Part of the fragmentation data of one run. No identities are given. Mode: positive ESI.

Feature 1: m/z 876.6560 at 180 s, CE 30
++++ [> 60 %]:
184.0732
++ [5–25 %]:
92.1064 / 92.1007 / 86.0972
+ [≤ 5 %]:
729.9663 / 609.8745

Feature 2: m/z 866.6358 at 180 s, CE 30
++++ [> 60 %]:
184.0732
+++ [25–60 %]:
92.1037
++ [5–25 %]:
753.6893 / 213.1691 / 789.1766 / 426.0349 / 787.1467 / 62.9372 / 88.9390

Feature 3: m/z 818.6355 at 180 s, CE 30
++++ [> 60 %]:
184.0732
++ [5–25 %]:
86.0970

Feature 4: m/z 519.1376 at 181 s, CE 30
++++ [> 60 %]:
299.0609 / 167.0556
+++ [25–60 %]:
92.1052 / 59.0611
++ [5–25 %]:
91.0580 / 340.7704 / 473.0386 / 220.1640 / 424.4963 / 53.0673

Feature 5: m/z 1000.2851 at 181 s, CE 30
++++ [> 60 %]:
92.0999 / 92.1063
+++ [25–60 %]:
910.4344 / 774.8060
++ [5–25 %]:
183.7862

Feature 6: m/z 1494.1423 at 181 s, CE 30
++++ [> 60 %]:
184.0736
++ [5–25 %]:
887.4767 / 402.7930 / 159.1114

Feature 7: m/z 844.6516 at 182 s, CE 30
++++ [> 60 %]:
184.0732
++ [5–25 %]:
86.0971

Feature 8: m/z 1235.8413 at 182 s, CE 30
++++ [> 60 %]:
92.1007
+++ [25–60 %]:
172.7798 / 229.8015 / 95.2554

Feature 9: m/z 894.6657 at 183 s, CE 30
++++ [> 60 %]:
184.0732
++ [5–25 %]:
115.6600 / 86.0966 / 120.5512 / 78.9261 / 65.3258
+ [≤ 5 %]:
63.2192

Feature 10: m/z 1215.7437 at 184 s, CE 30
++++ [> 60 %]:
1215.7303
+++ [25–60 %]:
1098.3588 / 162.5340 / 347.7486

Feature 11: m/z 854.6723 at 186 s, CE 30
++++ [> 60 %]:
184.0733
++ [5–25 %]:
86.0970 / 92.1002
+ [≤ 5 %]:
92.1062

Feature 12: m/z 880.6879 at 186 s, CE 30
++++ [> 60 %]:
184.0732
++ [5–25 %]:
86.0970 / 92.1015
+ [≤ 5 %]:
303.9366 / 92.1066 / 280.8031 / 523.0210 / 130.0120 / 213.7924

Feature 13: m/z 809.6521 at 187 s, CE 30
++++ [> 60 %]:
184.0732
++ [5–25 %]:
86.0971
+ [≤ 5 %]:
92.1051

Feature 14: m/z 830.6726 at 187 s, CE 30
++++ [> 60 %]:
184.0732
++ [5–25 %]:
92.1047 / 542.5677 / 668.3378 / 86.0975 / 587.3706 / 294.1740 / 404.7563 / 111.9168 / 296.8629 / 493.6964 / 564.5457

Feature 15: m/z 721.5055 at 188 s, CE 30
++++ [> 60 %]:
59.0612

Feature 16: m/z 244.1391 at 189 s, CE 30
++++ [> 60 %]:
119.0191 / 161.0658 / 142.0347
+++ [25–60 %]:
179.0762 / 137.0297
++ [5–25 %]:
160.0452 / 101.0088 / 124.0243 / 184.0818 / 101.9501 / 160.9868 / 179.9577
+ [≤ 5 %]:
161.0405 / 115.9548

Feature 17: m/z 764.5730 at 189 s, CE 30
++++ [> 60 %]:
102.1281
+ [≤ 5 %]:
60.0817

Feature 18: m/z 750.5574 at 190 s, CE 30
++++ [> 60 %]:
88.1126

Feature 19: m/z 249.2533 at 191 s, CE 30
++++ [> 60 %]:
132.1383
+++ [25–60 %]:
118.1228
+ [≤ 5 %]:
86.0971

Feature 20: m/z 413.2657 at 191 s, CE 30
++++ [> 60 %]:
413.2648
+++ [25–60 %]:
59.0611 / 282.9909 / 249.2179 / 355.0577 / 353.6833

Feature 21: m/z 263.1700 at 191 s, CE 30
++++ [> 60 %]:
161.0658 / 119.0191
+++ [25–60 %]:
132.1382 / 179.0762 / 101.0087
++ [5–25 %]:
137.0295 / 101.9504 / 161.0417 / 143.0560
+ [≤ 5 %]:
180.0178 / 146.1537 / 116.0706 / 119.9608 / 203.0701

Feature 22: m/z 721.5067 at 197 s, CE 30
++++ [> 60 %]:
59.0612
++ [5–25 %]:
92.1040 / 407.7066 / 163.9544 / 55.0645 / 377.7097

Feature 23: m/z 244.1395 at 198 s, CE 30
++++ [> 60 %]:
119.0192 / 161.0658 / 142.0349
+++ [25–60 %]:
179.0763 / 137.0294
++ [5–25 %]:
101.0087 / 101.9502 / 160.0454 / 160.9869 / 92.1008 / 92.1058 / 115.9544 / 142.9767
+ [≤ 5 %]:
133.9648

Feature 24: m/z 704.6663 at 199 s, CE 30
++++ [> 60 %]:
59.0613 / 184.0730
+++ [25–60 %]:
92.1008
++ [5–25 %]:
592.6475 / 593.7722 / 114.9748 / 550.7969 / 545.0762 / 533.8972

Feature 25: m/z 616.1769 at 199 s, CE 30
++++ [> 60 %]:
92.1032 / 616.1746
+++ [25–60 %]:
306.9586 / 317.9970 / 155.1340 / 150.0493 / 69.9118 / 55.9112

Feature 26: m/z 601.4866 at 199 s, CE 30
++++ [> 60 %]:
79.9067 / 301.3499 / 58.0893 / 422.9994 / 345.7069 / 66.9874 / 112.1257

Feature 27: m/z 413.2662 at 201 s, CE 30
++++ [> 60 %]:
92.1019 / 59.0612
+++ [25–60 %]:
413.2638 / 191.1073 / 293.0675 / 160.1826 / 222.9638 / 223.1584 / 73.8777

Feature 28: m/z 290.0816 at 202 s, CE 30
++++ [> 60 %]:
205.9874
++ [5–25 %]:
187.9771 / 246.0196 / 169.0863 / 145.9655
+ [≤ 5 %]:
195.0512 / 93.1246 / 65.9587 / 54.9248

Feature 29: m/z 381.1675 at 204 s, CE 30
++++ [> 60 %]:
381.1660
++ [5–25 %]:
323.5200 / 85.3760 / 65.1575 / 54.5399 / 155.9477 / 76.5821 / 64.8737 / 111.3438 / 93.7379

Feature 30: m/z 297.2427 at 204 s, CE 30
++++ [> 60 %]:
225.1270
+++ [25–60 %]:
119.3250 / 109.8577 / 291.6430 / 183.0108
++ [5–25 %]:
111.3635 / 70.2217 / 82.5636

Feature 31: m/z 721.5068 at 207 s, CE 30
++++ [> 60 %]:
59.0612
+++ [25–60 %]:
92.1022
++ [5–25 %]:
396.1597 / 662.8073 / 208.9577 / 486.0568 / 190.0876

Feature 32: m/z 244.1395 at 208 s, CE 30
++++ [> 60 %]:
119.0192 / 161.0662 / 142.0349
+++ [25–60 %]:
179.0764 / 101.0089 / 137.0294
++ [5–25 %]:
101.9503 / 92.1032 / 160.0461 / 160.9856 / 133.9652 / 226.1825 / 179.9575 / 62.0910

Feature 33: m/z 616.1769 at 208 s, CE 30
++++ [> 60 %]:
92.1032 / 196.9717
+++ [25–60 %]:
233.9082 / 161.8276 / 62.0223 / 85.9033

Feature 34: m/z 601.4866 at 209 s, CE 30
++++ [> 60 %]:
92.1042 / 59.0615 / 96.8548 / 445.1603 / 297.6890
+++ [25–60 %]:
198.1719

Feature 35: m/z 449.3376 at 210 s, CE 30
++++ [> 60 %]:
59.0612
++ [5–25 %]:
210.1201
+ [≤ 5 %]:
333.4276 / 74.5313 / 67.1130

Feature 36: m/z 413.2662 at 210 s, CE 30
++++ [> 60 %]:
413.2676 / 191.1066 / 92.1046
+++ [25–60 %]:
287.0359 / 87.9805 / 64.9794

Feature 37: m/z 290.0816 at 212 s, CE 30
++++ [> 60 %]:
205.9877
+++ [25–60 %]:
187.9776
++ [5–25 %]:
246.0179 / 92.1057 / 92.0999 / 169.0860 / 242.2470 / 227.1277
+ [≤ 5 %]:
145.9668 / 123.1171 / 169.9664 / 97.1007 / 84.8644

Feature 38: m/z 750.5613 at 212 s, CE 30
++++ [> 60 %]:
88.1126
++ [5–25 %]:
479.6996 / 186.1625 / 380.9595 / 451.2928

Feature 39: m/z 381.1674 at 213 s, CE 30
++++ [> 60 %]:
381.1662
++ [5–25 %]:
92.1033 / 202.8690 / 140.8528 / 205.1685 / 208.9493 / 51.9579

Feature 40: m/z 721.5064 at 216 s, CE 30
++++ [> 60 %]:
59.0612 / 92.1016
++ [5–25 %]:
583.9888 / 124.0138

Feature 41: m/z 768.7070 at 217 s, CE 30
++++ [> 60 %]:
523.4705 / 184.0736 / 71.0863 / 92.1048 / 495.4398 / 95.0859
+++ [25–60 %]:
57.0708 / 509.4568 / 211.2040 / 200.0447 / 121.8736 / 85.1012 / 522.3980 / 67.0547

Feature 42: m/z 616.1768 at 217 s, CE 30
++++ [> 60 %]:
92.1059 / 92.0999
+++ [25–60 %]:
390.1010 / 284.1144 / 616.1743 / 198.8053 / 362.7482 / 61.0785 / 60.9537

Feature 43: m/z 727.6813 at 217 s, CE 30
++++ [> 60 %]:
171.0145
+++ [25–60 %]:
391.3059 / 153.0025 / 282.6867
++ [5–25 %]:
122.9122 / 171.2007 / 109.9740 / 131.8552 / 75.0355 / 170.8764

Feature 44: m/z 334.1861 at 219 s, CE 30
++++ [> 60 %]:
92.0998 / 92.1054
+++ [25–60 %]:
162.1892 / 78.0839 / 125.0803 / 192.9322 / 108.0472 / 131.0702 / 71.8793

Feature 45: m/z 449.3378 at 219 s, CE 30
++++ [> 60 %]:
59.0613
++ [5–25 %]:
92.1048 / 135.0808 / 209.1172 / 186.0079 / 210.1198

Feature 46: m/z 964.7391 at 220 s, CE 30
++++ [> 60 %]:
92.1048
+++ [25–60 %]:
177.1639 / 259.2408 / 775.2734 / 939.3788 / 173.1343 / 211.1628 / 330.3590 / 354.0759 / 587.3757 / 196.7965 / 82.9483

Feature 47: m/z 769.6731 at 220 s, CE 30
++++ [> 60 %]:
92.1048
+++ [25–60 %]:
229.0019 / 436.1919 / 312.6832 / 622.9377 / 259.2462

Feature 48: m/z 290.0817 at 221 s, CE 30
++++ [> 60 %]:
205.9876
++ [5–25 %]:
187.9770 / 246.0186 / 169.0857 / 248.0341 / 92.1028
+ [≤ 5 %]:
172.9904 / 137.0567

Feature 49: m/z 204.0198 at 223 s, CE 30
++++ [> 60 %]:
92.1053
+++ [25–60 %]:
92.0997 / 187.9768 / 104.9935

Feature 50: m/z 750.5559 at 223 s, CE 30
++++ [> 60 %]:
88.1128
++ [5–25 %]:
747.2926 / 149.9220 / 408.8036 / 90.0298 / 87.0400 / 53.9671

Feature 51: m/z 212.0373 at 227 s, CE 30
++++ [> 60 %]:
169.9903 / 146.1825 / 84.0269 / 72.9601 / 57.0707 / 54.9877

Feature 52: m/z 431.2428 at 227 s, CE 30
++++ [> 60 %]:
135.0806
+++ [25–60 %]:
209.1167 / 191.1068
++ [5–25 %]:
161.0964 / 59.0612 / 86.1105 / 173.0949 / 92.1033 / 220.7804 / 55.9156

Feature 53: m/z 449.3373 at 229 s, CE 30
++++ [> 60 %]:
59.0612
++ [5–25 %]:
92.1018 / 136.0842 / 97.4471 / 319.4318 / 77.2904 / 102.5931 / 175.6694 / 96.5485
+ [≤ 5 %]:
55.3920

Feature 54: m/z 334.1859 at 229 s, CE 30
++++ [> 60 %]:
92.1033 / 252.1919 / 108.8602 / 51.0736

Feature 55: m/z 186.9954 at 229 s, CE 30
++++ [> 60 %]:
104.9927
+++ [25–60 %]:
145.9668 / 163.9769 / 98.9846
++ [5–25 %]:
127.0756 / 106.0442 / 84.9025 / 63.0633

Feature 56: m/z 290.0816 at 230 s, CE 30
++++ [> 60 %]:
205.9877
+++ [25–60 %]:
187.9770
++ [5–25 %]:
246.0181 / 248.0338 / 169.0857
+ [≤ 5 %]:
92.1035 / 169.9659 / 145.9664 / 127.0756 / 163.9774

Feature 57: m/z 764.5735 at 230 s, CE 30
++++ [> 60 %]:
102.1279
++ [5–25 %]:
341.0678 / 267.2388 / 213.8224

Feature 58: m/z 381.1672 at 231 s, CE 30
++++ [> 60 %]:
381.1661
+++ [25–60 %]:
92.1015 / 271.8119
++ [5–25 %]:
95.0863

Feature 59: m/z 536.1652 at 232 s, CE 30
++++ [> 60 %]:
299.0616
+++ [25–60 %]:
92.1031 / 376.7664 / 152.9377 / 85.1149

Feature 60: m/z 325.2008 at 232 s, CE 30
++++ [> 60 %]:
284.2942
++ [5–25 %]:
132.1085 / 92.1026 / 277.9696

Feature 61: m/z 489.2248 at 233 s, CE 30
++++ [> 60 %]:
489.2227
+++ [25–60 %]:
59.0614 / 360.1954
++ [5–25 %]:
92.1005 / 92.1058 / 127.0897 / 52.9443

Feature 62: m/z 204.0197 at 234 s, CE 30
++++ [> 60 %]:
187.9771
+++ [25–60 %]:
92.1049 / 100.9857

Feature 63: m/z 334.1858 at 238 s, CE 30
++++ [> 60 %]:
196.8732 / 84.9565 / 150.6530 / 72.4170 / 89.5948 / 50.2052

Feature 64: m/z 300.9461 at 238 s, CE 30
++++ [> 60 %]:
136.9399 / 246.1891 / 241.0612 / 161.9247 / 111.8446

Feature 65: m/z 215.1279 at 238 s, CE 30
++++ [> 60 %]:
123.0803 / 84.0813 / 94.8982 / 57.0350

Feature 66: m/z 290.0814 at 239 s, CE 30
++++ [> 60 %]:
205.9875
+++ [25–60 %]:
187.9769
++ [5–25 %]:
246.0184 / 248.0343 / 169.0858 / 145.9666
+ [≤ 5 %]:
163.9774 / 92.1028

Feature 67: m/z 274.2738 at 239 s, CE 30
++++ [> 60 %]:
274.2733
++ [5–25 %]:
92.1023 / 239.1284 / 130.9703 / 232.1917 / 136.0867

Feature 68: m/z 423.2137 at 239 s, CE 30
++++ [> 60 %]:
423.2107 / 264.3484 / 52.4854 / 105.5855 / 94.3832 / 59.0613 / 167.3020

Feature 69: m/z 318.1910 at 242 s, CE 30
++++ [> 60 %]:
61.5800 / 69.0642 / 78.7793 / 99.2179 / 52.0344 / 80.2055 / 104.3485 / 65.6337

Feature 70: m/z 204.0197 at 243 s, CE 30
++++ [> 60 %]:
187.9771 / 92.1009 / 92.1070
+++ [25–60 %]:
120.0199

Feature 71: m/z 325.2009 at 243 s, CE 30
++++ [> 60 %]:
284.2953
++ [5–25 %]:
184.9481 / 204.3482 / 274.9444 / 66.7807 / 54.4617 / 67.3765 / 58.3604 / 55.3640

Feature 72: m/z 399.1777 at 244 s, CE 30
++++ [> 60 %]:
399.1759
+++ [25–60 %]:
92.1040
++ [5–25 %]:
59.0612 / 215.2356

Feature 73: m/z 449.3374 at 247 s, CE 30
++++ [> 60 %]:
59.0613
++ [5–25 %]:
92.1011 / 209.1171 / 210.1207 / 136.0841 / 92.1060 / 135.0809 / 53.9043 / 50.9249 / 58.9878

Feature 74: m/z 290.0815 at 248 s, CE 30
++++ [> 60 %]:
205.9875
+++ [25–60 %]:
187.9770
++ [5–25 %]:
246.0190 / 169.0855 / 248.0333
+ [≤ 5 %]:
145.9667

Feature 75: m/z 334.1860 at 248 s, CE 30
++++ [> 60 %]:
92.1022 / 78.5038
+++ [25–60 %]:
77.4912 / 280.8441 / 89.4054 / 118.2138 / 95.2516 / 72.8646 / 81.7568 / 229.4112 / 68.3073 / 108.1301

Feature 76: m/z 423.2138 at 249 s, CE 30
++++ [> 60 %]:
423.2121 / 92.1050 / 386.6364 / 186.0170
+++ [25–60 %]:
97.3381 / 99.5604 / 53.2927 / 79.5062 / 55.6145 / 55.5126 / 53.4046

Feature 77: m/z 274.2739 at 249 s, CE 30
++++ [> 60 %]:
274.2733
++ [5–25 %]:
116.7474 / 213.0605 / 138.5333 / 69.0922

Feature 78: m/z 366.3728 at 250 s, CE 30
++++ [> 60 %]:
284.2950
+++ [25–60 %]:
366.3718 / 207.7907 / 68.9047 / 270.9497 / 74.9967

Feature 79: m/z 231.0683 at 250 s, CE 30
++++ [> 60 %]:
206.9886 / 92.1034 / 155.0734 / 189.0222
+++ [25–60 %]:
51.0093 / 65.9788

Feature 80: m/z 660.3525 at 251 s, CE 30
++++ [> 60 %]:
135.0804
+++ [25–60 %]:
92.1042 / 191.1066 / 646.5456 / 645.1725 / 132.0016 / 179.1911 / 453.2151 / 55.9208

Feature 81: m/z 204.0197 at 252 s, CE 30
++++ [> 60 %]:
187.9769 / 92.1061 / 92.1002
+++ [25–60 %]:
119.0188 / 139.9981 / 162.0439

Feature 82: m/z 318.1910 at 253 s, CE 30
++++ [> 60 %]:
119.3725 / 129.8692 / 136.7664 / 79.5997 / 54.1765 / 53.7673

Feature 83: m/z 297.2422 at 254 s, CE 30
++++ [> 60 %]:
225.1272
++ [5–25 %]:
91.0552 / 147.0805 / 165.0878

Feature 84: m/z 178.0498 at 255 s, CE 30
++++ [> 60 %]:
153.9670 / 92.1030

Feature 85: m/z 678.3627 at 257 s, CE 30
++++ [> 60 %]:
209.1182 / 135.0809
+++ [25–60 %]:
301.4557 / 270.1398 / 133.6961 / 70.7953 / 53.3835

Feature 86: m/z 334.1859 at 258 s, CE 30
++++ [> 60 %]:
92.1029
+++ [25–60 %]:
321.4000 / 157.0671 / 58.0625

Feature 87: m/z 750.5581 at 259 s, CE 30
++++ [> 60 %]:
88.1126
+++ [25–60 %]:
467.7511 / 493.7072 / 283.2016

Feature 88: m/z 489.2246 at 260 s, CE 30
++++ [> 60 %]:
489.2231
+++ [25–60 %]:
59.0612
++ [5–25 %]:
315.1441 / 357.2496 / 81.9626 / 68.0384

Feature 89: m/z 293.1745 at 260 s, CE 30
++++ [> 60 %]:
293.1736
++ [5–25 %]:
92.1013 / 92.1059 / 55.0688

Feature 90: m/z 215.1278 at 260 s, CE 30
++++ [> 60 %]:
123.0809 / 109.0654 / 92.1024 / 98.9843 / 127.8561 / 109.1015
+++ [25–60 %]:
184.1886 / 97.0137 / 70.0149

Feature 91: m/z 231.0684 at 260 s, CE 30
++++ [> 60 %]:
206.9890 / 146.9736 / 121.1009 / 92.0605 / 61.0860 / 192.1016

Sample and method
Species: Homo sapiens
Mass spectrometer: Thermo Q Exactive Orbitrap
Material: cultured CD34+-derived reticulocytes
Method: lipidomics, positive mode
Extract: MeOH:MeCN:H2O (5:3:2)
Study: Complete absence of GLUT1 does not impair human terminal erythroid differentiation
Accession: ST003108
